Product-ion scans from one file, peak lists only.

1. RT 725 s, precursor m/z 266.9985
126.9952;100%  266.9985;63%
